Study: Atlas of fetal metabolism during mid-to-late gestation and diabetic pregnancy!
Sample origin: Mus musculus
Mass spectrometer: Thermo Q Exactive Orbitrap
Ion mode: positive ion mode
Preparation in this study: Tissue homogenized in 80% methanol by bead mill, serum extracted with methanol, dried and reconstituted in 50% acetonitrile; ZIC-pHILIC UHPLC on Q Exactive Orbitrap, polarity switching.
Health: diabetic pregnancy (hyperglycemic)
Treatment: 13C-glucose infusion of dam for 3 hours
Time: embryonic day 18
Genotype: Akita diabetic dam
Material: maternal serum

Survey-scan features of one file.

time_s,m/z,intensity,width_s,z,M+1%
1071,344.882,5.2e3,22,-,-
1074,209.068,5.8e4,256,-,-
1074,180.903,2.4e4,57,-,-
1074,312.891,2.4e4,43,-,-
1074,378.872,1.7e4,221,-,-
1074,202.918,1.5e4,61,-,-
1074,356.888,1.4e4,108,-,-
1074,289.933,1.3e4,304,-,-
1074,318.899,9.1e3,61,-,-
1074,290.917,7.6e3,200,-,-
1074,484.893,7.4e3,94,-,-
1074,322.901,5.9e3,61,-,-
1074,542.855,5.6e3,18,-,-
1074,460.819,5.0e3,36,-,-
1074,340.881,4.9e3,18,-,-
1074,331.001,3.8e3,36,-,-
1078,212.059,2.3e4,18,-,-
1078,312.899,1.3e4,104,-,-
1078,180.964,1.0e4,133,-,-
1078,220.896,7.4e3,61,-,-
1078,454.812,7.1e3,87,-,-
1078,219.026,6.6e3,79,-,-
1078,374.891,6.5e3,25,-,-
1078,136.946,6.5e3,72,-,-
1078,544.802,6.1e3,104,-,-
1078,118.053,4.9e3,25,-,-
1081,234.917,3.1e4,97,-,-
1081,175.119,1.9e4,186,-,-
1081,296.917,1.8e4,90,-,-
1081,212.081,1.1e4,32,-,-
1081,212.071,7.1e3,33,-,-
1081,380.898,6.2e3,83,-,-
1081,540.829,5.8e3,65,-,-
1081,358.917,5.2e3,58,-,-
1081,198.123,4.2e3,160,-,-
1085,168.946,1.1e5,129,-,-
1085,284.919,6.1e3,76,-,-
1085,362.022,5.5e3,86,-,-
1085,328.909,5.4e3,90,-,-
1085,182.949,4.2e3,36,-,-
1089,250.932,8.6e3,168,-,-
1089,226.904,4.9e3,79,-,-
1092,206.943,1.5e4,147,-,-
1092,274.935,1.2e4,87,-,-
1092,184.961,1.0e4,300,-,-
1092,177.085,4.2e3,61,-,-
1092,188.164,4.0e3,36,-,-
1096,128.953,1.9e5,207,-,-
1096,186.944,1.9e4,303,-,-
1096,262.937,1.1e4,290,-,-
1096,226.936,9.0e3,217,-,-
1096,186.911,8.4e3,178,-,-
1096,159.995,7.4e3,293,-,-
1096,191.127,6.5e3,328,-,-
1096,210.071,4.6e3,79,-,-
1096,150.120,4.5e3,178,-,-
1099,142.948,4.3e4,307,-,-
1099,140.971,3.8e4,294,-,-
1099,164.930,3.0e4,228,-,-
1099,438.838,1.7e4,238,-,-
1099,106.972,9.7e3,307,-,-
1099,145.049,4.3e3,51,-,-
1107,124.039,4.4e3,72,-,-
1110,143.039,1.5e5,318,-,-
1110,118.120,6.4e3,294,-,-
1110,200.172,4.2e3,39,-,-
1110,208.154,4.2e3,25,-,-
1110,536.163,3.6e3,36,-,-
1114,212.176,3.7e4,86,-,-
1114,218.948,2.6e4,300,-,-
1114,390.876,1.3e4,167,-,-
1114,434.866,1.3e4,185,-,-
1114,228.950,1.3e4,294,-,-
1114,524.855,7.5e3,283,-,-
1114,171.089,5.1e3,29,-,-
1114,552.834,4.6e3,224,-,-
1117,210.120,3.0e4,72,-,-
1117,362.896,1.4e4,297,-,-
1117,136.042,5.7e3,293,-,-
1117,146.165,4.3e3,65,-,-
1121,164.136,5.7e3,265,-,-
1121,166.064,5.1e3,76,-,-
1125,462.856,6.4e3,167,-,-
1125,211.169,4.0e3,61,-,-
1128,367.910,8.2e3,300,-,-
1128,168.099,6.9e3,39,-,-
1132,212.011,3.2e4,18,-,-
1132,212.063,2.2e4,39,-,-
1132,198.112,4.1e3,115,-,-
1132,187.107,3.9e3,76,-,-
1135,253.966,4.2e3,36,-,-
1139,440.873,5.6e3,282,-,-
1143,340.914,2.7e4,300,-,-
1146,212.127,4.0e4,78,-,-
1146,239.148,5.1e3,318,-,-
1146,298.958,5.0e3,156,-,-
1146,154.086,3.9e3,43,-,-
1150,297.959,4.3e4,299,-,-
1150,375.936,2.7e4,305,-,-
1150,422.863,1.6e4,303,-,-
